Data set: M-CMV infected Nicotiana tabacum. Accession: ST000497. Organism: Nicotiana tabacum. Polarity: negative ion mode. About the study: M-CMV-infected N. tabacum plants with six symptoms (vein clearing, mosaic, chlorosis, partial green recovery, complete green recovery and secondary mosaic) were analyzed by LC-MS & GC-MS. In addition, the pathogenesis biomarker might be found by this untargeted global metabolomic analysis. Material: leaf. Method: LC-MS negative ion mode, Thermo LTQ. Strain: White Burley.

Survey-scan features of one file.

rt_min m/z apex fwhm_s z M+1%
5.04 379.6 2.6e3 2 - -
5.04 442.8 2.3e3 3 - -
5.04 429.8 2.2e3 1 - -
5.04 372.4 1.4e3 6 - -
5.04 432.0 1.4e3 4 - -
5.04 416.7 1.1e3 10 - -
5.04 376.4 1.1e3 6 - -
5.04 583.5 1.1e3 7 1 55
5.04 652.4 1.0e3 8 - -
5.04 832.5 9.6e2 3 - -
5.04 566.7 9.5e2 6 - -
5.04 729.5 9.5e2 4 - -
5.04 206.2 9.4e2 8 - -
5.04 360.3 8.3e2 5 - -
5.04 423.3 7.1e2 6 - -
5.05 697.0 5.5e3 2 1 27
5.05 474.9 5.2e3 2 - -
5.05 428.8 4.4e3 2 - -
5.05 413.0 3.4e3 2 - -
5.05 307.3 3.1e3 3 1 31
5.05 427.3 1.8e3 4 - -
5.05 469.4 1.2e3 3 - -
5.05 378.7 9.3e2 4 - -
5.06 491.4 3.6e3 3 - -
5.06 629.3 3.0e3 3 1 27
5.06 845.0 1.3e3 7 - -
5.06 398.4 1.2e3 4 - -
5.06 915.1 1.1e3 3 - -
5.06 603.4 1.0e3 7 - -
5.06 474.3 8.1e2 5 - -
5.06 716.1 6.9e2 3 - -
5.06 523.4 5.2e3 2 1 28
5.06 182.1 1.8e3 57 - -
5.06 649.5 1.2e3 8 - -
5.06 833.4 1.1e3 7 - -
5.06 569.2 1.1e3 3 - -
5.06 663.6 9.9e2 8 - -
5.06 499.4 9.8e2 10 - -
5.06 504.7 9.5e2 5 - -
5.06 417.5 9.2e2 4 - -
5.06 451.2 8.2e2 3 - -
5.06 713.7 7.8e2 5 - -
5.07 499.1 1.3e3 11 1 44
5.07 247.2 1.0e3 11 - -
5.07 419.3 8.9e2 5 - -
5.07 490.6 8.8e2 4 - -
5.07 410.4 8.3e2 7 - -
5.07 755.6 7.3e2 5 - -
5.08 280.4 3.8e3 4 - -
5.08 589.2 1.6e3 4 - -
5.09 183.1 5.5e3 67 - -
5.09 567.1 1.5e3 2 - -
5.09 340.3 1.5e3 11 - -
5.09 650.7 8.8e2 8 - -
5.09 409.3 8.6e2 10 - -
5.09 771.4 8.5e2 3 - -
5.09 686.4 8.0e2 4 - -
5.09 465.4 8.0e2 4 - -
5.09 844.6 7.8e2 5 - -
5.09 952.4 7.7e2 6 - -
5.09 725.2 7.2e2 3 - -
5.10 257.2 4.2e3 2 1 24
5.10 651.5 2.7e3 7 - -
5.10 482.5 1.9e3 3 - -
5.10 344.5 1.7e3 10 - -
5.10 689.4 1.6e3 4 1 60
5.10 392.4 1.4e3 8 - -
5.10 272.9 1.4e3 9 - -
5.10 481.4 1.3e3 13 - -
5.10 433.3 1.2e3 3 - -
5.10 662.7 8.1e2 9 - -
5.10 459.1 7.6e2 4 - -
5.10 360.6 7.5e2 9 - -
5.10 449.4 2.3e3 2 - -
5.10 501.2 2.3e3 4 1 52
5.10 336.4 1.9e3 9 - -
5.10 833.0 1.5e3 3 - -
5.10 626.5 1.1e3 4 - -
5.10 590.7 1.1e3 7 - -
5.10 544.7 9.6e2 4 - -
5.10 581.3 8.3e2 5 - -
5.10 799.6 6.9e2 5 - -
5.11 335.3 5.0e3 3 - -
5.11 645.5 4.1e3 2 - -
5.11 545.4 2.5e3 7 1 39
5.11 387.2 1.2e3 7 - -
5.11 108.0 1.1e3 20 - -
5.11 632.8 9.7e2 9 - -
5.11 835.3 8.8e2 8 - -
5.12 364.5 2.5e3 4 - -
5.12 647.5 1.9e3 7 - -
5.12 328.6 1.6e3 12 - -
5.12 426.4 1.4e3 6 - -
5.12 475.5 9.1e2 7 - -
5.12 463.4 7.9e2 3 - -
5.12 641.4 6.9e2 11 - -
5.13 322.3 2.9e3 3 - -
5.13 873.5 2.3e3 4 - -
5.13 370.4 1.3e3 11 - -
5.13 354.1 1.0e3 3 - -
5.13 390.6 8.9e2 4 - -
5.13 471.4 7.3e2 3 - -
5.13 789.4 7.3e2 6 - -
5.13 562.4 6.7e2 6 - -
5.14 144.2 3.0e3 8 - -
5.14 111.1 2.5e3 9 - -
5.14 237.2 2.2e3 3 - -
5.14 377.3 2.0e3 6 - -
5.14 721.7 1.2e3 4 - -
5.14 530.4 1.2e3 2 - -
5.14 451.4 9.5e2 11 - -
5.14 274.2 7.6e2 6 - -
5.14 498.5 7.1e2 3 - -
5.14 487.3 7.1e2 21 - -
5.14 824.7 7.0e2 5 - -
5.14 621.1 3.9e3 4 - -
5.14 206.4 3.2e3 2 - -
5.14 694.7 1.8e3 9 - -
5.14 376.4 1.3e3 2 - -
5.14 488.3 1.0e3 4 - -
5.14 238.4 8.0e2 8 - -
5.14 781.5 7.5e2 4 - -
5.14 623.1 7.0e2 4 - -
5.15 288.2 5.4e3 3 1 26
5.15 338.6 3.5e3 1 - -
5.15 356.7 2.5e3 5 - -
5.15 698.4 1.8e3 5 - -
5.15 858.2 1.4e3 6 - -
5.15 897.5 7.2e2 5 - -
5.16 443.3 3.2e3 2 - -
5.16 351.3 2.5e3 3 - -
5.16 348.6 1.6e3 14 - -
5.16 342.3 1.6e3 4 - -
5.16 379.1 1.3e3 7 - -
5.16 904.6 1.1e3 5 - -
5.16 644.6 1.1e3 8 - -
5.16 864.4 8.6e2 2 - -
5.16 854.5 7.5e2 7 - -
5.17 251.0 4.1e3 10 - -
5.17 304.2 3.1e3 3 - -
5.17 871.4 2.0e3 7 - -
5.17 273.2 1.6e3 6 - -
5.17 628.5 1.2e3 4 - -
5.17 96.0 1.1e3 4 - -
5.17 718.6 8.3e2 3 - -
5.17 259.2 7.0e2 3 - -
5.18 249.3 3.7e3 2 - -
5.18 485.4 1.0e3 7 - -
5.18 421.2 8.9e2 5 - -
5.18 804.1 8.7e2 5 - -
5.18 940.9 8.6e2 3 - -
5.18 655.5 8.1e2 9 - -
5.18 693.5 2.5e3 12 - -
5.18 378.2 2.2e3 3 - -
5.18 427.5 9.4e2 3 - -
5.18 439.4 7.9e2 10 - -
5.19 592.7 3.3e3 2 - -
5.19 523.5 3.0e3 2 - -
5.19 363.1 2.2e3 11 - -
5.19 613.4 2.1e3 2 1 46
5.19 394.1 1.5e3 8 - -
5.19 374.4 1.3e3 9 - -
5.19 689.4 1.1e3 8 - -
5.19 441.0 1.0e3 6 - -
5.19 713.4 1.0e3 5 - -
5.19 503.2 1.0e3 12 - -
5.19 729.5 7.5e2 5 - -
5.20 921.6 3.8e3 3 1 53
5.20 180.1 3.4e3 30 - -
5.20 460.4 2.3e3 3 - -
5.20 677.0 2.2e3 2 - -
5.20 697.4 1.3e3 6 - -
5.20 406.2 1.2e3 3 - -
5.20 509.3 1.1e3 7 - -
5.20 286.4 1.0e3 5 - -
5.20 434.5 8.5e2 6 - -
5.21 264.4 5.2e3 2 - -
5.21 317.4 4.5e3 2 - -
5.21 211.2 2.0e3 10 - -
5.21 727.5 1.9e3 4 1 39
5.21 671.3 1.5e3 3 - -
5.21 354.4 1.5e3 18 - -
5.21 391.0 1.3e3 3 - -
5.21 433.2 1.1e3 4 - -
5.21 817.1 1.1e3 4 - -
5.21 663.0 9.6e2 4 - -
5.21 497.2 8.5e2 2 - -
5.21 794.6 7.5e2 9 - -
5.21 489.4 7.3e2 10 - -
5.22 691.4 4.3e3 2 1 58
5.22 744.6 3.9e3 11 - -
5.22 819.4 3.7e3 8 - -
5.22 290.2 3.2e3 2 - -
5.22 455.4 2.6e3 3 - -
5.22 85.0 2.4e3 57 - -
5.22 366.4 1.8e3 4 - -
5.22 883.6 1.8e3 4 - -
5.22 394.4 1.8e3 3 - -
5.22 512.9 1.2e3 6 - -
5.22 672.4 1.1e3 5 - -
